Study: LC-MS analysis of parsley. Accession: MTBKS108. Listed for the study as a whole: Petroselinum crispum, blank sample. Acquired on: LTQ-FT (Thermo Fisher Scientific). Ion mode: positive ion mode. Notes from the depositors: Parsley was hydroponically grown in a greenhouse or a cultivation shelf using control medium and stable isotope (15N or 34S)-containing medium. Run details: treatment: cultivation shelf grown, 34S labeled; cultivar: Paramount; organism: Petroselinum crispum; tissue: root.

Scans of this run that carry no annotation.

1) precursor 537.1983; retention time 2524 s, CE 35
192.065/10;254.287/10;356.317/24;369.058/11;381.392/13;
396.258/17;407.395/22;409.486/10;424.368/13;440.979/21;
443.239/10;472.997/23;483.219/19;491.108/30;507.223/20;
518.720/19;519.443/100;527.992/29

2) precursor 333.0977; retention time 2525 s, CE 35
126.867/10;138.948/5;154.966/100;160.979/15;177.026/13;
179.015/3;193.016/3;194.945/14;207.943/3;283.128/9;
297.086/2;314.084/5;315.067/52

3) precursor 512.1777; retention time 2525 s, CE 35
213.093/2;251.247/1;319.900/3;333.134/100;350.204/4;
364.419/1;390.289/1;426.305/1;433.751/2;437.399/1;
445.829/3;447.022/4;447.773/2;449.809/1;468.526/1;
493.815/8;494.470/7;503.477/4

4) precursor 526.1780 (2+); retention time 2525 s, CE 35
240.266/5;362.691/2;371.683/6;388.533/4;410.275/11;
420.232/5;443.683/4;451.495/2;452.762/41;461.713/100;
485.065/2;486.184/2;488.726/23;508.411/3;517.357/11;
665.207/2;742.252/3;794.316/2

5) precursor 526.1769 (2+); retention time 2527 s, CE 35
240.219/5;310.093/3;371.754/7;388.579/3;410.168/15;
420.328/4;443.944/5;451.783/4;452.742/41;453.454/4;
461.110/13;461.764/100;488.654/21;508.248/5;517.205/10;
517.821/3;742.270/4;794.177/3

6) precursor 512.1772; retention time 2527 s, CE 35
155.063/2;222.815/1;239.015/1;268.982/3;287.263/1;
295.062/1;315.090/2;333.057/100;349.977/8;365.150/3;
400.256/2;438.392/1;447.747/5;459.115/2;468.148/3;
475.095/2;490.292/1;494.427/9

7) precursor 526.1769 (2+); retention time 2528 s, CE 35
240.250/3;310.210/2;371.694/4;372.370/2;388.657/2;
410.205/8;410.844/4;420.305/3;443.936/4;452.943/42;
461.912/100;485.182/2;486.191/2;488.916/23;508.436/3;
517.475/12;742.230/3;794.215/2

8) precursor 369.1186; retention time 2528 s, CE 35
144.981/5;177.069/100;203.069/3;323.216/1;325.268/1;
327.168/2;350.265/3;351.236/4;359.761/2

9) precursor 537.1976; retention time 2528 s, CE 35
286.231/9;333.209/20;334.144/16;372.406/11;376.460/22;
393.350/8;397.442/23;410.207/8;422.485/9;463.313/9;
471.505/8;492.166/10;505.783/20;508.263/12;512.821/9;
520.178/100;521.331/14;529.024/43

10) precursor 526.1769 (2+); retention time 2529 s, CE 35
240.199/5;371.599/8;388.665/2;410.199/16;420.188/4;
443.876/4;451.827/5;452.744/46;461.652/100;462.299/4;
485.194/3;488.694/20;508.357/3;517.125/9;517.791/4;
665.179/2;742.278/3;794.220/3

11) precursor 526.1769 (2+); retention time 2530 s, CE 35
240.192/3;310.248/2;371.898/6;388.629/3;410.429/13;
420.257/3;443.747/2;444.436/2;452.928/41;461.875/100;
485.216/2;488.943/20;508.398/4;517.202/6;517.898/5;
665.109/2;742.299/3;794.162/2

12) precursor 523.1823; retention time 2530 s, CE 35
197.218/7;224.947/8;268.165/11;295.128/7;314.185/14;
315.210/7;358.195/15;367.240/10;387.339/8;434.450/9;
478.296/11;479.117/39;482.070/11;488.762/7;504.143/20;
505.215/100;507.283/5

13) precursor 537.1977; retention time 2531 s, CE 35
175.149/9;290.171/10;309.199/19;310.168/22;333.092/10;
348.028/13;373.050/11;391.344/11;414.373/16;478.136/20;
494.198/13;501.147/10;502.250/30;517.132/20;520.304/100;
527.260/14;528.949/38;529.629/15

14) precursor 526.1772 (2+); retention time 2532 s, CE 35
240.169/4;371.922/7;388.856/2;410.384/14;420.201/4;
443.982/4;452.951/44;461.856/100;479.974/2;485.156/2;
486.160/2;488.941/19;508.260/2;517.243/6;517.849/5;
665.088/2;742.281/2;794.231/2

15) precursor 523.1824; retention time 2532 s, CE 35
272.199/15;315.102/52;324.344/10;333.277/14;363.076/8;
390.316/16;404.246/16;459.016/40;465.537/24;477.455/8;
479.526/17;487.109/34;489.424/15;493.245/10;502.728/11;
504.471/35;505.386/100;514.555/14

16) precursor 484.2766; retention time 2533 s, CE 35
366.303/2;404.458/2;420.462/5;422.431/3;438.464/2;
448.455/12;466.392/100

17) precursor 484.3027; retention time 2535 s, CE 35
366.402/2;420.493/5;422.301/3;438.429/2;448.427/13;
466.398/100

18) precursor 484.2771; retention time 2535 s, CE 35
366.416/2;404.402/2;420.406/5;422.449/3;438.464/2;
448.393/12;466.389/100

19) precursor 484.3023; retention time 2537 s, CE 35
366.336/2;404.417/2;420.390/5;438.507/2;448.404/13;
466.374/100

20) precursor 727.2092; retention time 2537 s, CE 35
271.099/100;313.159/2;403.220/4;433.172/92;565.198/93;
595.332/2;708.507/1

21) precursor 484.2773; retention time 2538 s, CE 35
366.416/2;404.498/2;420.423/5;438.439/2;448.448/13;
466.378/100

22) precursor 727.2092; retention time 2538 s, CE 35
271.079/91;272.149/5;313.124/2;403.162/5;415.246/1;
433.120/86;434.205/8;565.103/100;566.216/11;595.102/3;
709.354/2

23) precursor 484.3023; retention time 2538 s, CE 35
366.343/2;404.431/2;405.442/1;420.432/5;421.448/2;
422.426/2;438.449/2;448.439/12;449.449/5;466.426/100;
467.383/39

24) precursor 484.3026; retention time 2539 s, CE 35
366.409/2;420.444/5;422.501/2;438.388/2;448.437/13;
466.378/100

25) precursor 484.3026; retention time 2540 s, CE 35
366.383/2;404.446/2;405.450/1;420.434/5;421.431/2;
422.483/2;438.466/2;448.372/12;449.430/5;466.436/100;
467.393/44

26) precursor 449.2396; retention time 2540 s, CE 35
157.012/8;182.997/10;229.171/8;244.738/12;287.105/31;
292.964/8;299.265/13;338.254/12;367.918/10;371.235/7;
373.149/6;386.212/13;405.176/22;413.137/15;419.199/12;
431.268/100;434.069/8;440.482/22

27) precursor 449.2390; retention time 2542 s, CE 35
179.202/9;269.153/13;272.985/9;286.959/7;310.982/7;
320.207/8;344.021/15;345.193/9;353.680/18;359.086/9;
387.312/26;403.041/30;405.263/11;412.897/8;417.295/10;
431.220/100;432.328/10;439.880/10

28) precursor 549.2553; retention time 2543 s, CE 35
193.086/21;211.102/81;249.294/29;369.408/18;373.052/81;
387.209/22;401.327/72;416.652/23;419.162/70;467.017/25;
473.172/37;476.968/20;487.415/22;503.336/22;505.164/56;
512.604/17;530.277/47;531.292/100

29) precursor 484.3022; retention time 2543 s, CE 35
366.281/2;404.347/2;420.423/4;421.366/2;422.413/2;
438.407/2;448.373/12;449.503/6;466.435/100;467.470/44

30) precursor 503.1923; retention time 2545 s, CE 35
161.004/7;175.196/7;217.191/3;244.950/7;284.251/5;
289.006/5;291.278/5;311.104/30;323.253/100;335.283/5;
337.323/3;341.153/23;371.121/8;425.404/4;440.227/4;
457.389/5;459.152/13;485.114/38

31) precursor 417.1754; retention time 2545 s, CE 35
213.120/13;253.157/8;259.280/84;277.196/100;283.109/5;
288.069/7;329.067/5;345.946/5;353.226/7;371.244/20;
373.283/12;385.278/5;385.985/8;398.433/38;399.278/65;
401.308/7;402.050/8;404.984/5

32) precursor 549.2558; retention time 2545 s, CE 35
175.058/10;193.154/11;211.101/38;249.212/30;301.296/18;
309.330/12;373.139/77;401.199/33;402.292/14;419.277/25;
420.231/26;450.252/22;466.807/12;503.489/30;504.907/16;
530.529/29;531.369/100;540.458/32

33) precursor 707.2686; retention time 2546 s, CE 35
249.075/100;332.205/2;363.079/22;380.938/41;474.335/2;
521.420/5;525.388/2;543.190/51;544.192/2;545.328/18;
578.382/3;618.781/2;648.435/7;663.589/2;674.280/3;
676.391/9;688.417/9;689.455/11

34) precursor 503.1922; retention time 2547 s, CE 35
161.026/9;175.117/9;179.011/3;185.204/1;187.127/3;
217.103/4;279.257/2;289.062/2;291.138/11;295.313/2;
311.165/37;323.227/100;341.091/23;356.893/2;371.329/7;
459.215/4;485.271/21;486.311/1

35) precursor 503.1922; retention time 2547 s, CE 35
160.942/8;174.999/8;217.080/5;290.178/5;292.308/10;
311.241/22;312.289/29;323.182/47;324.276/100;341.224/15;
342.214/22;371.311/5;389.926/3;416.425/5;485.442/7;
486.282/20;487.775/3;491.871/6

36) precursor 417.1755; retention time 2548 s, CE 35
151.135/10;187.121/5;231.089/4;241.240/7;247.152/4;
259.221/87;265.209/6;275.122/6;277.229/100;293.769/11;
328.192/7;330.952/5;353.073/12;375.343/4;380.398/5;
398.166/41;399.226/72;400.222/4

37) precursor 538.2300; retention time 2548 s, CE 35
282.311/4;311.057/19;323.264/12;329.381/7;330.190/5;
341.082/25;359.006/32;364.288/4;379.112/6;409.181/9;
450.219/5;451.917/5;502.073/5;503.043/100;509.558/6;
520.116/41;520.755/4;529.749/6

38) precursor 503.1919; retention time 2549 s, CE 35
160.962/10;174.940/8;179.012/3;187.113/3;199.154/1;
217.129/3;279.123/1;291.155/7;295.247/3;311.243/38;
323.158/100;341.137/23;371.355/1;459.276/2;485.254/10

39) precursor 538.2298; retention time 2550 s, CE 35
191.014/3;311.072/22;323.163/22;333.154/3;341.166/26;
356.053/4;358.972/16;391.079/9;391.883/4;397.944/5;
408.323/7;415.264/8;465.045/6;494.377/4;502.223/16;
502.979/100;520.272/26;522.407/4

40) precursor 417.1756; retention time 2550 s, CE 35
241.296/8;255.141/10;259.165/30;277.124/100;331.320/11;
336.876/10;341.198/8;352.816/8;357.264/8;371.387/11;
372.398/9;380.884/8;382.285/10;385.205/7;389.123/10;
398.424/51;399.331/75;400.339/7

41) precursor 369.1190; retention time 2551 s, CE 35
136.926/5;141.024/5;159.033/3;169.009/5;177.036/5;
187.119/6;193.098/100;196.983/8;215.085/22;233.060/2;
235.119/34;267.043/3;277.123/9;305.166/4;315.279/5;
323.125/3;333.127/27;351.046/34

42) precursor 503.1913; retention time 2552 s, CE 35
146.935/2;161.030/9;162.050/2;175.067/9;176.021/2;
179.043/4;187.077/3;217.039/5;291.092/7;292.217/4;
311.144/39;312.204/15;323.143/100;324.193/44;341.052/28;
342.200/9;485.225/5;486.247/4

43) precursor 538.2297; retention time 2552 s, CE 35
161.122/1;175.095/1;187.189/1;193.056/2;279.285/2;
311.150/30;323.240/19;329.064/2;341.154/31;358.882/25;
376.334/2;409.259/1;473.170/1;494.974/1;502.455/25;
503.134/100;520.283/2;521.060/1

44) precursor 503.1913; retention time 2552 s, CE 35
161.058/12;174.992/7;175.962/7;187.098/6;291.179/7;
292.203/6;293.257/7;311.157/25;312.178/37;313.137/27;
323.146/57;324.228/100;325.164/80;341.073/11;342.125/19;
343.177/25;486.364/6;487.244/24

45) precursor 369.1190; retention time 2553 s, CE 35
137.025/5;140.994/5;168.994/5;177.009/7;187.045/6;
193.098/100;197.079/6;215.091/19;233.145/5;235.148/37;
267.077/3;277.142/9;305.136/7;315.163/3;323.058/4;
333.159/25;350.329/2;351.157/25

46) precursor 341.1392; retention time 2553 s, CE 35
136.943/52;146.947/2;161.025/14;162.051/2;174.995/35;
177.140/2;179.131/5;187.102/2;199.096/2;205.173/2;
217.153/9;281.099/3;291.123/6;309.310/5;311.087/31;
313.221/4;323.126/100;325.306/2

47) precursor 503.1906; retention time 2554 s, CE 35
161.048/14;174.922/9;176.075/8;179.002/7;218.090/7;
292.151/6;293.247/6;311.174/24;312.139/38;313.259/29;
323.162/58;324.157/100;325.221/76;341.075/15;342.158/24;
343.166/22;486.157/11;487.274/15

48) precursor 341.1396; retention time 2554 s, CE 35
122.018/2;136.949/54;147.029/2;160.990/15;175.098/40;
177.087/2;179.124/5;187.084/2;199.094/2;217.049/10;
281.153/2;291.110/6;308.109/2;309.146/4;311.120/34;
313.311/4;323.113/100;325.261/2

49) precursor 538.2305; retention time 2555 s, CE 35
193.240/3;312.115/15;323.246/6;324.214/15;329.205/2;
341.118/14;342.126/24;358.954/10;360.020/13;374.681/2;
473.978/1;480.206/2;503.353/47;504.159/100;521.467/8;
524.113/1;529.793/2

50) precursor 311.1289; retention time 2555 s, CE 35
137.003/5;149.068/1;161.082/3;187.132/14;219.149/2;
247.114/5;251.161/12;261.169/1;279.132/100;280.254/3;
281.155/5;283.167/3;293.172/1;296.128/20

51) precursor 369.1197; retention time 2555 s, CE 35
136.977/6;140.945/5;159.024/2;169.058/3;177.021/4;
187.091/4;193.087/100;197.072/7;215.075/21;233.048/5;
235.147/37;249.029/2;267.098/2;277.069/10;305.113/4;
323.119/4;333.185/26;351.045/28

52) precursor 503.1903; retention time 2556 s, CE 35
160.967/10;162.022/6;175.030/7;176.103/6;187.059/4;
292.269/9;293.261/4;311.113/23;312.190/33;313.234/28;
323.165/61;324.205/100;325.271/88;341.070/14;342.104/26;
343.122/20;486.344/8;487.229/15

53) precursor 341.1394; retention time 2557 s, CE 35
122.007/2;136.940/57;147.033/2;161.043/13;174.977/39;
177.020/2;179.070/5;187.049/2;199.037/2;205.018/2;
217.094/10;291.182/6;308.139/2;309.105/4;311.209/32;
313.155/4;323.123/100;325.256/2

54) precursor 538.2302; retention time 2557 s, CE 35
279.170/3;311.223/6;312.136/12;323.236/4;324.209/14;
330.289/3;341.002/11;342.100/24;359.153/8;360.074/11;
409.922/2;449.148/2;477.908/2;492.154/4;503.197/45;
504.129/100;521.390/8;523.606/1

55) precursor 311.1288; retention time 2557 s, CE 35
137.019/4;149.051/1;161.082/3;187.038/15;219.128/2;
247.097/5;251.122/12;261.264/1;279.114/100;280.164/3;
281.109/4;283.195/3;293.042/1;296.123/18

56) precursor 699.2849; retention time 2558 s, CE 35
439.066/1;651.302/3;655.576/2;663.412/1;669.224/6;
681.368/100

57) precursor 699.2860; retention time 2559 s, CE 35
397.370/2;438.453/1;651.305/2;663.429/2;669.334/7;
681.333/100

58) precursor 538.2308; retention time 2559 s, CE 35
194.039/3;307.250/3;311.100/6;312.098/7;323.255/8;
324.292/17;342.280/10;358.967/9;359.974/9;377.090/2;
435.445/4;474.707/4;495.111/5;503.038/26;503.962/100;
506.697/3;507.319/8;521.316/6

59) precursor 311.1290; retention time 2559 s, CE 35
136.961/4;149.088/1;161.056/3;187.064/14;219.107/3;
247.132/5;251.141/12;261.211/1;279.113/100;280.154/2;
281.138/4;283.143/3;293.162/2;296.135/19

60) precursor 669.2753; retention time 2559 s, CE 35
349.236/3;353.242/2;367.250/5;379.254/5;397.307/8;
483.161/2;497.380/2;513.220/2;514.714/2;515.377/6;
527.359/4;533.256/24;545.271/3;621.429/7;623.395/2;
633.449/7;639.232/14;651.351/100

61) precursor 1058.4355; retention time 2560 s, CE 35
657.242/53;696.032/90;720.584/100

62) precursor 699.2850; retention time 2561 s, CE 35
540.333/2;651.380/3;663.411/2;669.398/7;681.334/100

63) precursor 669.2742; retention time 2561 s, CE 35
349.191/4;353.283/2;367.254/6;379.235/5;397.131/11;
483.361/3;497.297/2;501.248/2;513.231/3;515.366/7;
527.397/4;531.328/2;533.317/25;545.336/3;621.379/7;
633.432/10;639.335/13;651.342/100

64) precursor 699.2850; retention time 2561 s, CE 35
651.214/2;652.414/2;663.278/2;669.398/8;670.320/4;
681.397/100;682.429/48

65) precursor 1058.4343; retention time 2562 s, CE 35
332.205/42;676.424/54;786.083/58;856.648/50;870.207/43;
916.341/54;1040.396/100

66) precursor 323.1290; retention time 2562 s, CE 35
105.041/2;114.994/2;133.021/3;137.027/16;146.050/2;
160.985/100;186.040/1;199.035/29;217.038/2;231.129/3;
259.085/14;263.126/12;276.230/1;291.136/95;292.188/6;
295.153/23;305.103/5;308.154/11

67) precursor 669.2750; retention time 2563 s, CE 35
349.233/4;353.220/2;367.255/5;379.223/5;397.213/7;
497.374/2;501.271/2;513.329/2;515.314/5;527.258/4;
531.209/2;533.289/24;545.336/3;589.346/2;621.341/8;
633.453/8;639.309/11;651.339/100

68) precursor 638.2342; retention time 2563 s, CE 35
211.067/100;231.010/5;249.144/3;301.151/7;315.198/3;
319.179/39;392.974/6;405.130/13;410.882/5;422.402/4;
423.115/14;440.515/6;441.159/34;458.228/9;459.084/45;
476.159/8;619.236/9;620.218/4

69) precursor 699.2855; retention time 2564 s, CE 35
651.364/3;669.271/7;670.309/4;681.331/100;682.368/52

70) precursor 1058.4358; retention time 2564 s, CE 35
602.621/56;731.974/56;838.386/51;1037.040/100

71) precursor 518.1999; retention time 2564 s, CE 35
180.996/9;191.050/6;205.042/6;209.129/19;245.140/6;
268.083/6;286.225/6;310.164/5;325.267/4;343.220/3;
371.229/61;372.117/4;389.146/100;425.289/4;443.243/59;
455.124/15;500.261/12;501.314/13

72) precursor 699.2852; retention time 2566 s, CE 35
397.382/1;651.570/1;669.366/7;670.444/4;681.415/100;
682.382/52

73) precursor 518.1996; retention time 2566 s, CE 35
181.007/8;190.984/6;199.221/4;205.031/6;209.110/19;
245.219/4;286.113/6;296.087/4;310.140/4;325.154/3;
343.181/4;371.230/62;389.232/100;425.261/5;443.315/61;
455.128/18;500.271/16;501.333/13

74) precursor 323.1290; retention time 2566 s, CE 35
104.970/2;114.972/1;133.077/3;137.014/16;161.067/100;
177.072/1;185.993/2;199.035/31;217.129/4;231.131/3;
259.090/14;263.198/12;277.102/2;291.117/95;292.131/6;
295.183/23;305.141/5;308.142/10
